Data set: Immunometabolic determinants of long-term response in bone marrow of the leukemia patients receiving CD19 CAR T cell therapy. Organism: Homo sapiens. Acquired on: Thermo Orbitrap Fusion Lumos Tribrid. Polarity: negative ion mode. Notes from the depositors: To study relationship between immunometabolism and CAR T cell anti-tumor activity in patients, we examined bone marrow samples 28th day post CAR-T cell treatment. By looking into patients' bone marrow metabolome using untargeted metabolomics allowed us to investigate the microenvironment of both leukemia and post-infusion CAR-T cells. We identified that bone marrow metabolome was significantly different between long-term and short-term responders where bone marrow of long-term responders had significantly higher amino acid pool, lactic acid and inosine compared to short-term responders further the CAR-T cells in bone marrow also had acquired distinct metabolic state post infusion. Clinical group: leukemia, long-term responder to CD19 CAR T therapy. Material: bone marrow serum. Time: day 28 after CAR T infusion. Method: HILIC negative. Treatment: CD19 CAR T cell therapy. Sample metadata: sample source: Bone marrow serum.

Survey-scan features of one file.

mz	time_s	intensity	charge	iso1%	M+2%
299.2228	88	5.1e5	-	-	-
457.3541	88	4.3e5	-	-	-
239.0926	88	2.7e5	-	-	-
449.1315	88	2.1e5	-	-	-
401.3427	88	8.8e4	-	-	-
373.0461	88	7.0e5	1	14	-
290.9688	88	6.9e5	1	13	-
265.0748	88	2.6e5	-	-	-
162.9138	88	1.8e5	-	-	-
374.2185	88	1.6e5	-	-	-
451.2163	88	1.2e5	-	-	-
105.0162	88	1.2e5	-	-	-
244.9759	88	1.1e5	-	-	-
355.1880	88	1.0e5	-	-	-
146.9659	89	1.3e6	-	-	-
213.1496	89	9.4e5	1	13	-
557.3213	89	7.4e5	1	30	-
387.2542	89	5.4e5	1	25	-
211.0976	89	3.3e5	-	-	-
583.3370	89	1.7e5	-	-	-
516.3182	89	9.1e4	-	-	-
157.1234	89	8.1e4	-	-	-
185.0932	89	1.4e6	-	-	-
167.0826	89	2.4e5	-	-	-
256.0285	89	8.4e4	-	-	-
285.2072	90	9.3e5	-	-	-
399.3270	90	2.1e5	-	-	-
143.9914	90	1.1e5	-	-	-
127.0765	90	7.5e4	-	-	-
407.2443	91	4.6e5	1	26	-
581.3216	91	1.8e5	-	-	-
218.9969	91	1.1e5	-	-	-
375.3271	91	7.8e4	-	-	-
423.1851	91	7.8e4	-	-	-
337.2028	91	7.5e4	-	-	-
585.3528	91	2.4e5	1	36	-
114.0196	91	1.5e5	-	-	-
443.1748	91	1.2e5	-	-	-
266.5506	91	8.4e4	-	-	-
347.2957	91	8.2e4	-	-	-
263.1290	91	7.7e4	-	-	-
394.0563	91	7.6e4	-	-	-
194.0459	91	7.5e4	-	-	-
201.9061	91	7.2e4	-	-	-
299.1417	92	1.7e5	-	-	-
521.3851	92	1.5e5	-	-	-
296.1949	92	8.1e4	-	-	-
217.0618	92	2.6e5	-	-	-
357.2648	92	2.1e5	-	-	-
235.9718	92	1.4e5	-	-	-
237.9697	92	1.3e5	-	-	-
280.5663	92	1.1e5	-	-	-
214.0333	93	3.8e5	-	-	-
355.2492	93	2.9e5	-	-	-
319.2644	93	2.5e5	-	-	-
169.0870	93	1.7e5	-	-	-
350.1401	93	1.6e5	-	-	-
269.1392	93	1.1e5	-	-	-
573.4531	93	1.0e5	-	-	-
467.2115	93	8.7e4	-	-	-
257.2394	93	7.3e4	-	-	-
173.1183	93	9.1e5	1	11	-
273.1456	93	2.6e5	-	-	-
323.1865	93	1.6e5	-	-	-
286.2106	93	1.6e5	-	-	-
136.0404	93	1.4e5	-	-	-
367.0131	93	1.1e5	-	-	-
245.0671	94	9.8e5	2	28	-
180.1030	94	2.7e5	-	-	-
154.0986	94	1.8e5	-	-	-
477.1625	94	1.4e5	-	-	-
246.0650	94	7.4e4	-	-	-
214.1449	94	7.4e4	-	-	-
229.0578	95	3.8e5	-	-	-
445.2963	95	1.7e5	-	-	-
537.2515	95	1.3e5	-	-	-
209.1182	95	1.0e5	-	-	-
314.1003	95	8.3e4	-	-	-
115.0764	95	7.4e4	-	-	-
295.2278	95	7.3e4	-	-	-
423.2757	95	7.2e4	-	-	-
216.0335	95	6.2e5	-	-	-
167.0350	95	4.7e5	-	-	-
228.1605	95	3.3e5	-	-	-
213.0629	95	3.1e5	-	-	-
271.1914	95	2.8e5	-	-	-
130.0660	95	2.5e5	-	-	-
345.2800	95	2.4e5	-	-	-
284.2232	95	2.3e5	-	-	-
239.5771	95	2.0e5	-	-	-
191.0198	95	1.9e5	-	-	-
449.2913	95	1.3e5	-	-	-
222.9919	95	1.1e5	-	-	-
519.3695	95	1.1e5	-	-	-
288.0400	95	1.0e5	-	-	-
186.1217	95	9.4e4	-	-	-
319.1912	95	8.7e4	-	-	-
87.0451	95	8.0e4	-	-	-
269.0820	95	7.8e4	-	-	-
452.3106	95	7.7e4	-	-	-
506.3570	95	7.4e4	-	-	-
417.3383	95	7.4e4	-	-	-
195.0663	96	1.3e6	1	11	-
297.2071	96	8.6e5	1	19	-
135.0451	96	8.0e5	1	9	-
107.0502	96	6.2e5	-	-	-
449.3277	96	5.0e5	1	30	-
295.1915	96	4.4e5	-	-	-
307.1301	96	1.6e5	-	-	-
509.3477	96	1.3e5	-	-	-
225.0649	96	1.3e5	-	-	-
279.0790	96	8.7e4	-	-	-
238.0917	96	8.5e4	-	-	-
157.0870	96	1.1e6	1	10	-
151.0401	96	6.8e5	-	-	-
211.0836	96	3.5e5	-	-	-
207.0662	96	2.3e5	-	-	-
171.0775	96	1.3e5	-	-	-
151.0764	96	1.3e5	-	-	-
238.0845	96	8.2e4	-	-	-
155.0714	97	4.1e5	-	-	-
129.0525	97	3.4e5	-	-	-
224.0726	97	1.2e5	-	-	-
265.0634	97	8.8e4	-	-	-
224.0746	97	8.6e4	-	-	-
521.3488	97	3.7e5	1	32	-
307.1916	97	3.6e5	-	-	-
451.3070	97	2.8e5	-	-	-
487.2735	97	2.3e5	-	-	-
427.2624	97	1.8e5	-	-	-
473.2882	97	1.8e5	-	-	-
485.7443	97	1.3e5	2	54	-
471.7284	97	9.1e4	-	-	-
112.9992	97	8.5e4	-	-	-
342.2650	97	8.0e4	-	-	-
237.0769	98	4.3e5	-	-	-
377.2699	98	2.4e5	-	-	-
273.0438	98	1.9e5	-	-	-
192.0666	98	1.5e5	-	-	-
363.2179	98	9.4e4	-	-	-
616.8596	98	8.8e4	-	-	-
423.2393	99	1.5e5	-	-	-
173.0204	99	1.2e5	-	-	-
185.0932	99	7.9e5	-	-	-
221.0820	99	1.7e5	-	-	-
264.0264	99	1.2e5	-	-	-
401.0880	99	8.4e4	-	-	-
265.0303	99	7.4e4	-	-	-
172.0880	100	5.6e5	-	-	-
216.0778	100	5.2e5	1	14	-
412.2859	100	9.8e4	-	-	-
130.0660	100	1.4e6	1	9	-
224.0680	100	1.0e5	-	-	-
256.0591	101	1.4e5	-	-	-
761.5826	101	7.8e4	-	-	-
263.0231	102	1.1e6	-	-	-
405.2285	102	2.7e5	1	26	-
189.0405	102	7.5e4	-	-	-
112.0153	103	3.4e5	-	-	-
94.9950	103	8.5e4	-	-	-
159.0646	104	2.9e5	-	-	-
136.8917	104	2.8e5	-	-	-
198.0230	104	4.2e5	-	-	-
129.0525	104	3.1e5	-	-	-
214.1448	104	1.1e5	-	-	-
353.2699	105	1.8e5	-	-	-
285.8879	105	1.0e5	-	-	-
156.0649	105	8.0e4	-	-	-
591.3913	105	7.7e4	-	-	-
389.2335	106	1.6e5	-	-	-
271.0936	106	1.4e5	-	-	-
424.0437	106	8.0e4	-	-	-
279.1583	106	1.3e5	-	-	-
125.0357	107	3.8e5	-	-	-
281.1759	107	2.8e5	-	-	-
169.0407	107	1.2e5	-	-	-
132.0454	107	1.1e5	-	-	-
166.0509	107	7.9e4	-	-	-
355.2856	107	7.8e4	-	-	-
134.8946	108	8.9e5	-	-	-
155.0615	108	7.4e5	-	-	-
135.8947	108	1.1e5	-	-	-
553.4117	108	7.7e4	-	-	-
161.0244	109	2.6e5	-	-	-
305.1756	109	2.1e5	-	-	-
445.1906	109	1.9e5	-	-	-
367.0372	109	1.1e5	-	-	-
461.1241	109	1.1e5	-	-	-
388.1883	109	7.1e4	-	-	-
331.0607	110	8.2e5	1	14	-
83.0251	110	1.6e5	-	-	-
95.9523	110	8.5e4	-	-	-
283.1915	110	8.3e5	1	18	-
351.2542	110	2.2e5	-	-	-
394.0564	110	1.4e5	-	-	-
413.3276	110	7.7e4	-	-	-
268.9973	111	3.9e5	-	-	-
194.9058	111	2.5e5	-	-	-
181.0506	111	1.2e5	-	-	-
196.9943	111	9.2e4	-	-	-
363.2178	111	8.8e4	-	-	-
151.0707	111	8.3e4	-	-	-
173.0720	111	1.5e5	-	-	-
341.2335	111	1.1e5	-	-	-
217.1444	111	9.0e4	-	-	-
232.0773	111	7.9e4	-	-	-
113.0972	112	2.5e5	-	-	-
149.0437	112	9.1e4	-	-	-
212.9108	112	7.5e4	-	-	-
151.0513	113	1.2e6	1	8	-
211.0724	113	7.7e5	1	10	-
167.0826	113	9.5e4	-	-	-
400.2495	113	9.4e4	-	-	-
158.9451	113	2.4e5	-	-	-
327.2542	114	3.6e5	-	-	-
463.3070	114	3.0e5	-	-	-
281.1146	114	1.2e5	-	-	-
168.0567	114	9.5e4	-	-	-
223.0976	114	8.8e4	-	-	-
274.0245	114	1.3e5	-	-	-
317.0998	114	1.2e5	-	-	-
206.1550	114	1.1e5	-	-	-
470.2303	114	7.8e4	-	-	-
159.1027	115	9.4e5	1	8	-
245.1145	115	2.3e5	-	-	-
303.0545	115	1.3e5	-	-	-
160.9373	115	2.7e5	-	-	-
121.0658	115	2.3e5	-	-	-
119.0502	115	1.2e5	-	-	-
387.1849	116	3.0e5	-	-	-
329.1527	116	7.8e4	-	-	-
255.1602	117	1.0e6	1	16	-
387.1412	117	1.1e5	-	-	-
451.3068	117	9.0e4	-	-	-
328.2576	117	7.8e4	-	-	-
293.0547	117	7.5e4	-	-	-
464.3111	117	1.1e5	-	-	-
147.0299	117	1.0e5	-	-	-
436.0836	117	9.2e4	-	-	-
289.1058	118	2.9e5	-	-	-
260.0564	118	9.5e4	-	-	-
287.2228	118	7.1e4	-	-	-
179.1441	118	2.2e5	-	-	-
231.0515	118	1.5e5	-	-	-
216.8537	118	1.4e5	-	-	-
259.1914	118	1.0e5	-	-	-
423.2393	118	8.3e4	-	-	-
219.0775	119	6.7e5	1	13	-
164.0353	119	2.9e5	-	-	-
218.9969	119	1.9e5	-	-	-
367.0491	119	1.4e5	-	-	-
178.2968	119	1.2e5	-	-	-
352.1016	119	7.8e4	-	-	-
389.0914	119	2.6e5	1	23	-
419.1692	119	2.3e5	-	-	-
131.0624	119	1.5e5	-	-	-
129.0678	119	1.3e5	-	-	-
157.0077	119	8.9e4	-	-	-
85.0659	120	1.8e5	-	-	-
422.2555	120	8.0e4	-	-	-
171.0564	121	4.4e5	-	-	-
279.0986	121	2.9e5	-	-	-
227.0925	121	1.3e5	-	-	-
225.0437	121	8.0e4	-	-	-
257.0779	121	3.1e5	-	-	-
288.0025	121	2.0e5	-	-	-
148.9732	121	1.3e5	-	-	-
650.4048	121	8.5e4	-	-	-
136.0404	121	7.5e4	-	-	-
211.0588	122	1.0e6	1	9	-
624.3893	122	4.0e5	1	36	-
228.9808	122	2.1e5	-	-	-
445.1143	122	1.3e5	-	-	-
194.9886	122	1.1e5	-	-	-
296.0205	122	8.1e4	-	-	-
111.0200	122	1.1e6	-	-	-
101.0608	122	6.3e5	-	-	-
187.0144	122	2.1e5	-	-	-
138.0196	122	1.7e5	-	-	-
652.4203	122	1.4e5	-	-	-
268.9735	122	1.3e5	-	-	-
297.0746	122	1.2e5	-	-	-
303.0722	122	9.4e4	-	-	-
265.0305	122	8.2e4	-	-	-
349.1407	122	7.4e4	-	-	-
261.1343	122	7.4e4	-	-	-
300.6378	122	7.1e4	-	-	-
298.0150	123	1.3e6	1	16	-
335.0987	124	8.3e4	-	-	-
271.9630	125	1.1e5	-	-	-
300.0844	125	1.0e5	-	-	-
307.1037	125	2.2e5	-	-	-
648.3895	125	1.0e5	-	-	-
132.8677	126	7.7e4	-	-	-
267.0850	126	3.1e5	-	-	-
530.3025	126	1.0e5	-	-	-
407.1690	126	1.0e5	-	-	-
248.9602	126	7.7e4	-	-	-
490.1999	127	4.0e5	1	29	-
265.1081	127	2.7e5	-	-	-
145.0408	127	8.1e4	-	-	-
172.0404	128	6.5e5	1	12	-
123.9020	129	1.3e5	-	-	-
178.2952	129	8.9e4	-	-	-
341.9661	129	3.2e5	1	23	-
147.9465	129	1.2e5	-	-	-
396.1133	130	3.2e5	-	-	-
338.2703	130	1.6e5	-	-	-
423.1325	130	1.5e5	-	-	-
114.9898	130	7.9e4	-	-	-
119.9760	130	6.8e5	-	-	-
197.0432	131	2.0e5	-	-	-
203.0020	132	8.3e5	1	9	-
317.1501	132	6.5e5	1	13	-
407.2806	132	6.1e5	1	25	-
263.9498	132	2.0e5	-	-	-
431.2111	132	1.7e5	-	-	-
398.1103	132	1.2e5	-	-	-
291.9887	132	1.2e5	-	-	-
149.0452	132	9.3e4	-	-	-
232.0655	132	1.4e5	-	-	-
467.3017	132	1.3e5	-	-	-
253.1081	132	8.5e4	-	-	-
285.9999	133	1.2e6	-	-	-
343.2490	133	9.9e4	-	-	-
212.0023	133	9.5e4	-	-	-
265.9469	133	8.3e4	-	-	-
166.9937	133	7.9e4	-	-	-
288.0186	133	7.7e4	-	-	-
283.9994	133	3.6e5	-	-	-
241.0831	133	2.4e5	-	-	-
336.2547	133	1.3e5	-	-	-
610.3735	134	8.9e4	-	-	-
476.1841	134	1.5e5	-	-	-
251.1270	135	2.0e5	-	-	-
269.1758	136	3.2e5	-	-	-
311.1859	136	2.5e5	-	-	-
315.1462	136	2.2e5	-	-	-
304.9408	136	2.0e5	-	-	-
158.9431	136	2.0e5	-	-	-
362.1426	136	1.8e5	-	-	-
405.2650	136	1.5e5	-	-	-
204.0465	136	1.5e5	-	-	-
298.1197	136	1.4e5	-	-	-
361.1659	136	1.3e5	-	-	-
187.0513	136	1.0e5	-	-	-
502.1204	136	9.8e4	-	-	-
257.9473	136	9.1e4	-	-	-
223.9967	136	8.1e4	-	-	-
257.1396	136	7.8e4	-	-	-
462.1356	136	7.4e4	-	-	-
401.0880	137	4.6e5	1	22	-
321.5478	137	4.3e5	2	30	-
404.6341	137	2.1e5	2	54	-
305.2157	137	1.9e5	-	-	-
365.2675	137	1.8e5	-	-	-
233.0570	137	1.5e5	-	-	-
166.0146	137	1.4e5	-	-	-
425.2912	137	1.3e5	-	-	-
253.1347	137	1.2e5	-	-	-
301.2021	137	1.0e5	-	-	-
325.0830	137	9.9e4	-	-	-
298.2470	137	9.3e4	-	-	-
184.0517	137	9.1e4	-	-	-
311.2228	137	8.4e4	-	-	-
274.0834	137	8.0e4	-	-	-
155.0018	137	9.5e5	-	-	-
140.9757	137	7.8e5	-	-	-
114.9341	137	7.3e5	-	-	-
340.2033	137	5.0e5	-	-	-
217.0423	137	4.8e5	1	20	-
220.1469	137	4.4e5	-	-	-
114.9492	137	2.5e5	-	-	-
116.0099	137	2.1e5	-	-	-
442.1400	137	1.9e5	-	-	-
481.3136	137	1.8e5	-	-	-
721.2816	137	1.5e5	-	-	-
171.0663	137	1.4e5	-	-	-
351.1638	137	1.3e5	-	-	-
201.9941	137	1.3e5	-	-	-
111.0312	137	1.2e5	-	-	-
297.2799	137	1.1e5	-	-	-
100.9259	137	1.0e5	-	-	-
157.0368	137	9.6e4	-	-	-
284.0833	137	9.6e4	-	-	-
369.2284	137	9.3e4	-	-	-
300.6379	137	8.9e4	-	-	-
245.1396	137	8.7e4	-	-	-
141.4774	137	8.6e4	-	-	-
481.3541	137	8.5e4	-	-	-
249.1860	137	8.4e4	-	-	-
226.1448	137	8.1e4	-	-	-
375.1795	137	8.0e4	-	-	-
99.9258	138	8.2e5	-	-	-
94.9807	138	7.5e5	-	-	-
156.9446	138	6.9e5	-	-	-
128.9926	138	4.5e5	-	-	-
118.9268	138	4.3e5	-	-	-
243.1602	138	4.2e5	1	19	-
145.0870	138	4.2e5	-	-	-
